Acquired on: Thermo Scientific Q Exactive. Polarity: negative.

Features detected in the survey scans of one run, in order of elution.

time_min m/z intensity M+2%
7.75 175.001 1.8e5 -
7.75 105.038 1.7e5 -
7.75 138.056 1.2e5 -
7.75 89.035 8.7e4 -
7.75 213.051 6.6e4 -
7.75 188.954 6.0e4 -
7.75 235.042 5.2e4 -
7.75 186.957 5.1e4 -
7.75 221.139 5.0e4 -
7.75 210.842 5.0e4 -
7.75 229.098 5.0e4 -
7.75 154.880 4.2e4 -
7.75 153.059 4.0e4 -
7.77 87.045 2.8e5 -
7.77 199.170 1.9e5 -
7.77 123.048 1.6e5 -
7.77 85.999 1.4e5 -
7.77 152.883 1.2e5 -
7.77 151.062 1.0e5 -
7.77 319.055 6.5e4 -
7.77 192.030 6.3e4 -
7.77 113.035 5.6e4 -
7.77 242.078 5.5e4 -
7.77 317.058 5.3e4 -
7.77 141.070 5.1e4 -
7.77 244.916 3.9e4 -
7.80 130.087 3.7e5 -
7.80 158.061 8.7e4 -
7.80 282.984 7.0e4 -
7.80 103.022 6.4e4 -
7.80 97.965 5.7e4 -
7.80 280.987 5.1e4 -
7.80 204.046 4.8e4 -
7.80 74.032 3.8e4 -
7.82 101.061 4.0e5 -
7.82 115.076 2.6e5 -
7.82 171.139 2.5e5 -
7.82 261.067 1.8e5 -
7.82 148.906 1.2e5 -
7.82 150.886 1.2e5 -
7.82 218.934 1.1e5 -
7.82 122.061 6.8e4 -
7.82 156.018 6.5e4 -
7.82 250.048 6.4e4 -
7.82 310.973 5.5e4 -
7.82 140.964 5.3e4 -
7.82 108.045 5.2e4 -
7.82 173.093 5.2e4 -
7.82 246.913 4.9e4 -
7.82 102.038 4.6e4 -
7.82 208.845 4.4e4 -
7.82 252.045 4.4e4 -
7.82 297.014 4.1e4 -
7.82 100.022 3.9e4 -
7.84 171.831 3.3e5 -
7.84 156.001 1.5e5 -
7.84 173.829 1.3e5 -
7.84 152.035 8.0e4 -
7.84 183.069 7.1e4 -
7.84 231.062 4.8e4 -
7.84 340.943 4.1e4 -
7.84 266.804 3.8e4 -
7.87 143.107 2.8e5 -
7.87 123.858 8.6e4 -
7.87 125.854 6.7e4 -
7.87 114.897 6.1e4 -
7.87 139.984 5.4e4 -
7.87 176.983 4.2e4 -
7.89 98.025 2.0e5 -
7.89 148.906 1.4e5 -
7.89 156.998 1.2e5 -
7.89 96.009 7.8e4 -
7.89 293.028 7.4e4 -
7.89 125.945 5.8e4 -
7.89 114.976 5.0e4 -
7.89 157.006 4.2e4 -
7.92 210.931 3.9e5 -
7.92 250.981 3.3e5 -
7.92 209.934 1.0e5 -
7.92 165.019 7.6e4 -
7.92 158.126 4.7e4 -
7.92 270.798 4.5e4 -
7.94 134.036 1.5e5 -
7.94 136.991 8.1e4 -
7.94 156.005 6.6e4 -
7.94 128.900 6.1e4 -
7.99 235.072 2.6e5 -
7.99 115.939 9.4e4 -
7.99 268.801 5.8e4 -
7.99 193.910 5.1e4 -
8.01 252.978 1.3e5 -
8.01 245.053 5.8e4 -
8.04 76.970 2.4e5 -
8.04 245.060 2.0e5 -
8.04 311.103 8.1e4 -
8.04 111.009 5.1e4 -
8.04 253.032 4.7e4 -
8.06 106.041 2.6e5 -
8.06 157.036 2.5e5 -
8.06 255.088 1.7e5 -
8.06 411.107 1.7e5 25
8.06 435.152 1.7e5 -
8.06 286.912 1.4e5 -
8.06 375.131 1.3e5 -
8.06 155.027 6.5e4 -
8.06 141.070 6.1e4 -
8.09 129.092 1.5e5 -
8.09 359.151 4.3e4 -
8.11 123.858 8.2e4 -
8.11 288.909 6.3e4 -
8.16 96.977 8.0e4 -
8.16 232.924 7.4e4 -
8.16 79.939 6.3e4 -
8.18 224.803 2.2e5 -
8.21 235.953 3.0e5 -
8.21 281.107 8.2e4 -
8.21 187.087 4.2e4 -
8.21 218.053 3.9e4 -
8.23 244.109 1.5e5 -
8.23 278.000 1.4e5 -
8.23 313.931 5.0e4 -
8.23 114.897 4.6e4 -
8.23 199.058 4.5e4 -
8.26 114.976 4.2e4 -
8.31 123.858 6.8e4 -
8.31 183.092 4.5e4 -
8.33 163.082 1.2e5 -
8.33 140.964 7.0e4 -
8.36 74.961 5.0e4 -
8.38 226.801 1.0e5 -
8.43 148.906 1.6e5 -
8.43 172.088 4.0e4 -
8.45 174.036 1.5e5 -
8.45 176.033 5.0e4 -
8.50 121.944 1.6e5 -
8.53 259.113 1.3e5 -
8.53 198.892 4.3e4 -
8.57 125.945 5.7e4 -
8.60 161.035 7.6e4 -
8.62 153.103 2.2e5 -
8.62 176.002 1.8e5 -
8.62 313.097 9.6e4 -
8.62 229.072 4.0e4 -
8.65 336.135 1.0e5 -
8.67 232.979 7.0e4 -
8.67 180.926 4.7e4 -
8.69 185.043 5.3e4 -
8.72 140.963 7.8e4 -
8.72 88.997 5.0e4 -
8.72 156.965 4.8e4 -
8.74 148.906 1.7e5 -
8.74 176.983 5.6e4 -
8.77 108.937 4.5e4 -
8.79 249.051 1.3e5 -
8.82 206.045 7.2e4 -
8.82 90.971 6.5e4 -
8.82 180.926 4.5e4 -
8.82 153.922 4.0e4 -
8.82 204.970 3.8e4 -
8.84 132.982 8.2e4 -
8.84 181.009 7.7e4 -
8.84 123.988 6.7e4 -
8.84 150.948 6.1e4 -
8.84 223.020 4.6e4 -
8.84 256.995 4.5e4 -
8.84 84.045 4.1e4 -
8.86 128.035 2.0e5 -
8.86 153.103 1.1e5 -
8.89 109.040 2.7e5 -
8.89 283.023 6.3e4 -
8.89 157.872 5.0e4 -
8.91 236.953 8.8e4 -
8.91 72.009 6.8e4 -
8.91 307.067 6.7e4 -
8.94 105.989 3.6e5 -
8.94 285.085 3.1e5 -
8.94 95.025 2.5e5 -
8.94 225.064 1.9e5 -
8.94 141.070 9.1e4 -
8.94 134.061 5.3e4 -
8.96 429.154 1.7e5 -
8.96 204.079 1.6e5 -
8.96 299.070 1.4e5 -
8.96 239.059 1.3e5 -
8.96 288.060 1.2e5 -
8.96 164.047 1.0e5 -
8.96 256.236 9.8e4 -
8.96 164.100 6.2e4 -
8.96 159.092 5.3e4 -
8.96 89.051 5.1e4 -
8.96 195.906 4.4e4 -
8.96 412.125 4.0e4 -
8.98 194.905 2.7e5 -
8.98 149.944 2.0e5 -
8.98 142.066 1.8e5 -
8.98 235.072 1.6e5 -
8.98 407.172 1.1e5 -
8.98 117.928 1.0e5 -
8.98 227.201 9.7e4 -
8.98 487.112 8.5e4 -
8.98 85.029 7.7e4 -
8.98 114.019 6.6e4 -
8.98 164.110 6.4e4 -
8.98 162.019 6.2e4 -
8.98 332.916 5.5e4 -
8.98 398.123 5.0e4 -
8.98 180.066 4.8e4 -
8.98 442.084 4.5e4 -
8.98 105.960 4.2e4 -
8.98 309.170 3.9e4 -
9.01 368.161 3.3e5 -
9.01 390.143 3.3e5 -
9.01 202.989 2.1e5 -
9.01 200.048 2.0e5 44
9.01 146.061 1.3e5 -
9.01 90.028 1.1e5 -
9.01 115.920 1.1e5 -
9.01 318.999 9.0e4 -
9.01 348.139 8.8e4 -
9.01 312.908 8.5e4 -
9.01 448.102 7.4e4 -
9.01 210.040 6.4e4 -
9.01 112.015 6.2e4 -
9.01 163.063 5.7e4 -
9.01 241.056 5.7e4 -
9.01 314.905 5.0e4 -
9.01 327.086 4.6e4 -
9.01 425.123 4.3e4 -
9.01 123.056 3.8e4 -
9.03 322.060 4.1e5 -
9.03 119.050 3.6e5 -
9.03 118.066 3.0e5 -
9.03 165.006 2.6e5 -
9.03 302.106 2.2e5 -
9.03 249.049 1.7e5 -
9.03 203.868 1.6e5 -
9.03 72.009 1.6e5 -
9.03 427.118 1.0e5 -
9.03 450.085 9.4e4 -
9.03 168.041 6.1e4 -
9.03 342.028 5.7e4 -
9.03 327.181 5.7e4 -
9.03 170.081 5.7e4 -
9.03 284.095 5.7e4 -
9.03 320.997 5.5e4 -
9.03 577.203 5.4e4 -
9.03 160.935 4.8e4 -
9.03 124.899 4.5e4 -
9.03 137.986 4.1e4 -
9.05 248.054 1.4e5 -
9.05 356.171 1.4e5 -
9.05 233.154 1.1e5 -
9.05 385.108 1.1e5 -
9.05 445.091 1.0e5 -
9.05 93.034 9.3e4 -
9.05 330.918 8.3e4 -
9.05 538.192 7.9e4 -
9.05 367.106 7.4e4 -
9.05 137.024 6.9e4 -
9.05 145.050 6.6e4 -
9.05 409.091 6.4e4 -
9.05 532.176 6.0e4 -
9.05 235.181 5.9e4 -
9.05 172.142 5.6e4 -
9.05 261.059 5.6e4 -
9.05 403.074 5.6e4 -
9.05 248.973 5.4e4 -
9.05 262.022 5.3e4 -
9.05 279.988 5.3e4 -
9.05 466.129 5.1e4 -
9.05 211.134 5.0e4 -
9.05 238.004 4.9e4 -
9.05 258.921 4.7e4 -
9.05 571.186 4.6e4 -
9.05 130.931 4.5e4 -
9.05 452.083 4.4e4 -
9.05 88.998 4.0e4 -
9.08 204.064 3.0e5 -
9.08 223.798 2.6e5 -
9.08 205.867 1.7e5 -
9.08 225.795 1.6e5 -
9.08 340.033 1.3e5 -
9.08 334.152 9.9e4 -
9.08 164.102 9.6e4 -
9.08 262.048 8.6e4 -
9.08 338.037 8.4e4 -
9.08 105.955 8.4e4 -
9.08 164.032 4.9e4 -
9.08 411.141 4.8e4 -
9.08 153.067 4.3e4 -
9.08 207.865 4.1e4 -
9.08 183.102 3.9e4 -
9.10 164.094 1.2e5 -
9.10 146.987 8.3e4 -
9.10 391.125 7.8e4 -
9.10 323.064 7.2e4 -
9.10 213.186 6.1e4 -
9.10 236.879 5.7e4 -
9.10 187.107 4.7e4 -
9.10 126.056 4.6e4 -
9.10 80.916 4.4e4 -
9.10 345.027 4.3e4 -
9.10 169.833 4.0e4 -
9.10 127.076 3.9e4 -
9.10 127.040 3.8e4 -
9.12 123.945 1.2e5 -
9.12 306.083 1.1e5 -
9.12 190.025 8.7e4 -
9.12 122.024 7.2e4 -
9.12 164.096 5.7e4 -
9.12 433.135 5.5e4 -
9.12 238.877 5.3e4 -
9.12 171.066 4.4e4 -
9.12 227.005 4.3e4 -
9.12 378.214 3.8e4 -
9.15 158.939 1.1e5 -
9.15 189.041 8.2e4 -
9.15 99.926 7.3e4 -
9.15 240.075 7.2e4 -
9.15 190.051 5.2e4 -
9.17 138.019 3.7e5 -
9.17 189.070 3.5e5 -
9.17 109.040 2.6e5 -
9.17 280.050 1.3e5 -
9.17 286.067 1.0e5 -
9.17 166.014 4.5e4 -
9.17 273.972 4.4e4 -
9.17 332.011 4.1e4 -
9.17 114.897 4.1e4 -
9.19 267.094 4.1e5 -
9.19 218.006 2.0e5 -
9.19 216.051 1.9e5 -
9.19 201.124 1.3e5 -
9.19 204.099 1.1e5 -
9.19 256.006 7.8e4 -
9.19 207.077 5.3e4 -
9.19 171.020 4.9e4 -
9.19 241.217 4.6e4 -
9.19 229.009 3.9e4 -
9.22 238.039 1.1e5 -
9.22 328.077 6.1e4 -
9.22 156.965 4.2e4 -
9.22 216.087 4.1e4 -
9.24 186.103 3.5e5 -
9.24 135.050 9.7e4 -
9.24 298.016 5.8e4 -
9.24 235.061 4.9e4 -
9.24 165.055 4.7e4 -
9.24 147.020 4.4e4 -
9.24 171.957 4.1e4 -
9.26 99.020 4.9e4 -
9.26 362.053 4.5e4 -
9.29 318.028 2.0e5 -
9.29 223.020 5.6e4 -
9.29 405.164 5.4e4 -
9.31 276.062 3.5e5 -
9.31 445.199 1.4e5 -
9.31 278.059 1.2e5 -
9.31 388.183 7.2e4 -
9.31 364.124 6.9e4 -
9.31 334.020 5.2e4 -
9.31 250.145 4.3e4 -
9.33 300.106 3.2e5 -
9.33 303.081 3.0e5 -
9.33 321.080 1.2e5 -
9.33 240.085 1.0e5 -
9.33 459.195 9.6e4 -
9.33 346.015 7.7e4 -
9.33 143.021 6.4e4 -
9.33 298.044 5.7e4 -
9.33 316.071 5.3e4 -
9.33 322.088 5.1e4 -
9.36 112.985 1.5e5 -
9.36 260.083 1.2e5 -
9.36 221.104 8.7e4 -
9.36 127.001 8.1e4 -
9.36 183.004 4.7e4 -
9.36 256.995 4.5e4 -
9.36 376.092 4.0e4 -
9.36 385.073 3.9e4 -
9.38 242.151 9.7e4 -
9.41 181.073 3.5e5 -
9.41 219.077 1.3e5 -
9.41 281.248 6.6e4 -
9.41 217.104 4.9e4 -
9.43 242.078 6.8e4 -
9.43 393.134 6.6e4 -
9.43 352.213 5.8e4 -
9.43 163.040 5.4e4 -
9.43 512.285 4.5e4 -
9.43 214.083 4.3e4 -
9.43 303.119 4.3e4 -
9.45 131.042 4.1e5 -
9.45 219.100 2.6e5 -
9.45 317.148 2.0e5 -
9.45 382.117 1.7e5 -
9.45 173.004 1.6e5 -
9.45 264.032 1.1e5 -
9.45 219.209 9.2e4 -
9.45 219.003 8.2e4 -
